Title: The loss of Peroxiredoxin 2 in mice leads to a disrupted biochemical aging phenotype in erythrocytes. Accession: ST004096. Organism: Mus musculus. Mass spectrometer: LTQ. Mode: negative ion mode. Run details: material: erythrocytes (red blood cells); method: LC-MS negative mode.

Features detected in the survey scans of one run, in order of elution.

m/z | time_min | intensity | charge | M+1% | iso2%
273.0 | 6.38 | 5.6e3 | - | - | -
327.3 | 6.38 | 4.8e3 | - | - | -
380.2 | 6.38 | 4.5e3 | - | - | -
289.0 | 6.38 | 3.8e3 | - | - | -
419.6 | 6.38 | 3.7e3 | - | - | -
573.6 | 6.38 | 2.7e3 | - | - | -
496.6 | 6.38 | 2.1e3 | - | - | -
505.4 | 6.38 | 1.9e3 | - | - | -
532.5 | 6.38 | 1.7e3 | - | - | -
325.1 | 6.38 | 5.9e3 | - | - | -
441.3 | 6.38 | 3.9e3 | - | - | -
323.0 | 6.38 | 3.6e3 | - | - | -
458.7 | 6.38 | 3.1e3 | - | - | -
482.9 | 6.38 | 3.1e3 | - | - | -
292.3 | 6.38 | 2.8e3 | - | - | -
388.0 | 6.38 | 2.8e3 | - | - | -
358.0 | 6.38 | 2.8e3 | - | - | -
374.0 | 6.38 | 2.7e3 | - | - | -
468.1 | 6.38 | 2.4e3 | - | - | -
379.6 | 6.38 | 2.3e3 | - | - | -
502.0 | 6.38 | 2.3e3 | - | - | -
471.9 | 6.38 | 2.3e3 | - | - | -
523.2 | 6.38 | 2.3e3 | - | - | -
469.0 | 6.38 | 2.2e3 | - | - | -
477.8 | 6.38 | 1.8e3 | - | - | -
478.6 | 6.38 | 1.7e3 | - | - | -
363.6 | 6.39 | 6.8e3 | - | - | -
329.3 | 6.39 | 6.7e3 | - | - | -
460.9 | 6.39 | 2.7e3 | - | - | -
485.0 | 6.39 | 2.6e3 | - | - | -
449.2 | 6.39 | 2.5e3 | - | - | -
447.0 | 6.39 | 2.4e3 | - | - | -
352.3 | 6.39 | 2.1e3 | - | - | -
466.7 | 6.39 | 1.9e3 | - | - | -
541.3 | 6.39 | 1.8e3 | - | - | -
506.9 | 6.39 | 1.7e3 | - | - | -
423.4 | 6.40 | 3.8e3 | - | - | -
425.8 | 6.40 | 3.1e3 | - | - | -
370.8 | 6.40 | 2.3e3 | - | - | -
427.6 | 6.40 | 2.2e3 | - | - | -
580.5 | 6.40 | 1.9e3 | - | - | -
475.0 | 6.40 | 1.7e3 | - | - | -
479.3 | 6.40 | 1.6e3 | - | - | -
431.1 | 6.40 | 3.8e3 | - | - | -
260.1 | 6.40 | 3.5e3 | - | - | -
378.9 | 6.40 | 3.4e3 | - | - | -
324.1 | 6.40 | 3.0e3 | - | - | -
413.7 | 6.40 | 2.9e3 | - | - | -
358.9 | 6.40 | 2.0e3 | - | - | -
503.5 | 6.40 | 1.8e3 | - | - | -
144.3 | 6.41 | 1.2e4 | - | - | -
258.3 | 6.41 | 3.1e3 | - | - | -
373.6 | 6.41 | 2.8e3 | - | - | -
362.2 | 6.41 | 2.2e3 | - | - | -
553.9 | 6.41 | 1.8e3 | - | - | -
642.5 | 6.41 | 1.7e3 | - | - | -
288.8 | 6.41 | 1.7e3 | - | - | -
449.8 | 6.41 | 1.5e3 | - | - | -
342.7 | 6.42 | 3.4e3 | - | - | -
350.3 | 6.42 | 2.7e3 | - | - | -
451.0 | 6.42 | 2.3e3 | - | - | -
491.2 | 6.42 | 2.2e3 | - | - | -
385.5 | 6.42 | 1.8e3 | - | - | -
462.6 | 6.42 | 3.7e3 | - | - | -
322.6 | 6.42 | 3.5e3 | - | - | -
337.2 | 6.42 | 3.4e3 | - | - | -
321.5 | 6.42 | 2.7e3 | - | - | -
436.7 | 6.42 | 2.0e3 | - | - | -
407.2 | 6.42 | 1.7e3 | - | - | -
382.4 | 6.42 | 1.6e3 | - | - | -
522.7 | 6.42 | 1.5e3 | - | - | -
328.2 | 6.43 | 5.1e3 | - | - | -
250.3 | 6.43 | 4.5e3 | - | - | -
488.6 | 6.43 | 2.6e3 | - | - | -
478.2 | 6.43 | 2.3e3 | - | - | -
378.5 | 6.43 | 2.3e3 | - | - | -
419.1 | 6.43 | 2.2e3 | - | - | -
504.6 | 6.43 | 1.9e3 | - | - | -
490.1 | 6.43 | 1.8e3 | - | - | -
335.5 | 6.43 | 1.7e3 | - | - | -
543.7 | 6.43 | 1.6e3 | - | - | -
441.7 | 6.43 | 1.6e3 | - | - | -
433.1 | 6.43 | 1.6e3 | - | - | -
310.5 | 6.44 | 2.4e3 | - | - | -
435.8 | 6.44 | 1.9e3 | - | - | -
480.2 | 6.44 | 1.9e3 | - | - | -
452.3 | 6.44 | 1.9e3 | - | - | -
492.7 | 6.44 | 1.8e3 | - | - | -
520.7 | 6.44 | 1.7e3 | - | - | -
477.4 | 6.44 | 1.5e3 | - | - | -
518.5 | 6.45 | 2.6e3 | 1 | 48 | -
498.7 | 6.45 | 1.6e3 | - | - | -
479.0 | 6.45 | 1.5e3 | - | - | -
400.4 | 6.45 | 5.2e3 | - | - | -
314.8 | 6.45 | 4.0e3 | - | - | -
343.2 | 6.45 | 3.5e3 | - | - | -
287.3 | 6.45 | 3.0e3 | - | - | -
331.5 | 6.45 | 2.8e3 | - | - | -
344.2 | 6.45 | 2.0e3 | - | - | -
578.6 | 6.45 | 1.9e3 | - | - | -
351.9 | 6.45 | 1.8e3 | - | - | -
660.5 | 6.45 | 1.7e3 | - | - | -
612.4 | 6.45 | 1.6e3 | - | - | -
628.0 | 6.46 | 2.5e3 | - | - | -
389.9 | 6.46 | 1.9e3 | - | - | -
461.6 | 6.47 | 2.4e3 | - | - | -
432.5 | 6.47 | 1.6e3 | - | - | -
398.7 | 6.47 | 3.6e3 | - | - | -
391.0 | 6.47 | 2.0e3 | - | - | -
476.8 | 6.47 | 1.6e3 | - | - | -
497.1 | 6.47 | 1.6e3 | - | - | -
329.8 | 6.48 | 2.8e3 | - | - | -
321.8 | 6.48 | 2.0e3 | - | - | -
524.4 | 6.48 | 1.5e3 | - | - | -
379.9 | 6.49 | 1.6e3 | - | - | -
236.2 | 6.49 | 1.6e3 | - | - | -
473.0 | 6.49 | 1.5e3 | - | - | -
251.2 | 6.50 | 2.6e3 | - | - | -
374.9 | 6.50 | 1.8e3 | - | - | -
438.9 | 6.50 | 1.7e3 | - | - | -
475.6 | 6.50 | 1.5e3 | - | - | -
506.6 | 6.50 | 1.5e3 | - | - | -
350.7 | 6.50 | 3.0e3 | - | - | -
399.7 | 6.50 | 2.5e3 | - | - | -
342.5 | 6.50 | 2.1e3 | - | - | -
296.3 | 6.50 | 2.1e3 | - | - | -
418.8 | 6.50 | 1.7e3 | - | - | -
452.9 | 6.50 | 1.6e3 | - | - | -
415.0 | 6.50 | 1.6e3 | - | - | -
552.4 | 6.50 | 1.6e3 | - | - | -
330.1 | 6.51 | 2.5e3 | - | - | -
313.4 | 6.52 | 2.3e3 | - | - | -
302.0 | 6.52 | 2.2e3 | - | - | -
484.0 | 6.52 | 1.6e3 | - | - | -
372.6 | 6.53 | 5.2e3 | - | - | -
302.5 | 6.53 | 2.6e3 | - | - | -
443.3 | 6.53 | 1.8e3 | - | - | -
265.3 | 6.53 | 1.6e3 | - | - | -
250.9 | 6.53 | 4.5e3 | - | - | -
417.0 | 6.53 | 2.2e3 | - | - | -
274.2 | 6.53 | 2.2e3 | - | - | -
346.8 | 6.53 | 1.8e3 | - | - | -
312.5 | 6.54 | 3.1e3 | - | - | -
351.2 | 6.54 | 2.7e3 | - | - | -
332.8 | 6.54 | 2.0e3 | - | - | -
513.6 | 6.54 | 1.6e3 | - | - | -
352.3 | 6.54 | 1.6e3 | - | - | -
251.1 | 6.56 | 3.4e3 | - | - | -
330.4 | 6.56 | 2.8e3 | - | - | -
429.4 | 6.56 | 1.5e3 | - | - | -
288.1 | 6.57 | 1.8e3 | - | - | -
338.8 | 6.58 | 2.7e3 | - | - | -
261.1 | 6.58 | 2.2e3 | - | - | -
334.8 | 6.58 | 2.0e3 | - | - | -
393.3 | 6.58 | 1.9e3 | - | - | -
324.4 | 6.58 | 1.7e3 | - | - | -
412.4 | 6.58 | 1.5e3 | - | - | -
348.8 | 6.58 | 1.9e3 | - | - | -
400.0 | 6.58 | 1.6e3 | - | - | -
343.1 | 6.58 | 1.5e3 | - | - | -
289.2 | 6.60 | 1.7e3 | - | - | -
315.9 | 6.61 | 2.4e3 | - | - | -
330.9 | 6.61 | 2.1e3 | - | - | -
413.6 | 6.61 | 1.6e3 | - | - | -
262.9 | 6.64 | 1.6e3 | - | - | -
372.5 | 6.65 | 3.7e3 | - | - | -
324.7 | 6.65 | 2.2e3 | - | - | -
329.3 | 6.67 | 2.8e3 | - | - | -
338.2 | 6.67 | 2.3e3 | - | - | -
363.2 | 6.67 | 1.9e3 | - | - | -
294.8 | 6.67 | 2.4e3 | - | - | -
325.1 | 6.67 | 2.2e3 | - | - | -
302.3 | 6.72 | 1.7e3 | - | - | -
338.2 | 6.73 | 2.1e3 | - | - | -
450.5 | 6.75 | 1.5e3 | - | - | -
224.1 | 6.76 | 2.1e3 | - | - | -
258.6 | 6.76 | 2.6e3 | - | - | -
315.3 | 6.76 | 1.9e3 | - | - | -
287.6 | 6.77 | 2.2e3 | - | - | -
248.2 | 6.77 | 1.6e3 | - | - | -
534.3 | 6.77 | 1.6e3 | - | - | -
339.0 | 6.79 | 1.6e3 | - | - | -
350.8 | 6.82 | 1.7e3 | - | - | -
329.8 | 6.82 | 1.6e3 | - | - | -
120.3 | 6.84 | 4.6e3 | - | - | -
301.8 | 6.85 | 1.7e3 | - | - | -
313.2 | 6.85 | 1.6e3 | - | - | -
343.0 | 6.85 | 1.6e3 | - | - | -
296.3 | 6.88 | 1.5e3 | - | - | -
338.6 | 6.90 | 2.9e3 | - | - | -
372.9 | 6.90 | 2.6e3 | - | - | -
106.4 | 6.91 | 1.4e4 | - | - | -
332.8 | 6.91 | 1.6e3 | - | - | -
372.7 | 6.95 | 2.9e3 | - | - | -
294.7 | 6.96 | 1.5e3 | - | - | -
252.3 | 6.97 | 2.0e3 | - | - | -
314.5 | 6.98 | 1.5e3 | - | - | -
338.3 | 7.01 | 2.1e3 | - | - | -
156.3 | 7.02 | 2.5e3 | - | - | -
328.5 | 7.03 | 2.0e3 | - | - | -
372.3 | 7.06 | 1.7e3 | - | - | -
221.1 | 7.09 | 1.7e3 | - | - | -
250.3 | 7.10 | 2.0e3 | - | - | -
120.3 | 7.14 | 4.2e3 | - | - | -
314.1 | 7.14 | 1.5e3 | - | - | -
222.2 | 7.16 | 1.5e3 | - | - | -
295.2 | 7.17 | 2.2e3 | - | - | -
240.2 | 7.17 | 1.8e3 | - | - | -
156.3 | 7.17 | 2.1e3 | - | - | -
314.9 | 7.17 | 1.8e3 | - | - | -
274.3 | 7.18 | 1.7e3 | - | - | -
372.9 | 7.20 | 2.6e3 | - | - | -
373.1 | 7.23 | 2.0e3 | - | - | -
263.1 | 7.23 | 1.5e3 | - | - | -
328.5 | 7.27 | 1.8e3 | - | - | -
258.6 | 7.27 | 1.6e3 | - | - | -
338.5 | 7.27 | 1.6e3 | - | - | -
300.4 | 7.27 | 1.5e3 | - | - | -
322.7 | 7.29 | 1.5e3 | - | - | -
287.1 | 7.37 | 1.6e3 | - | - | -
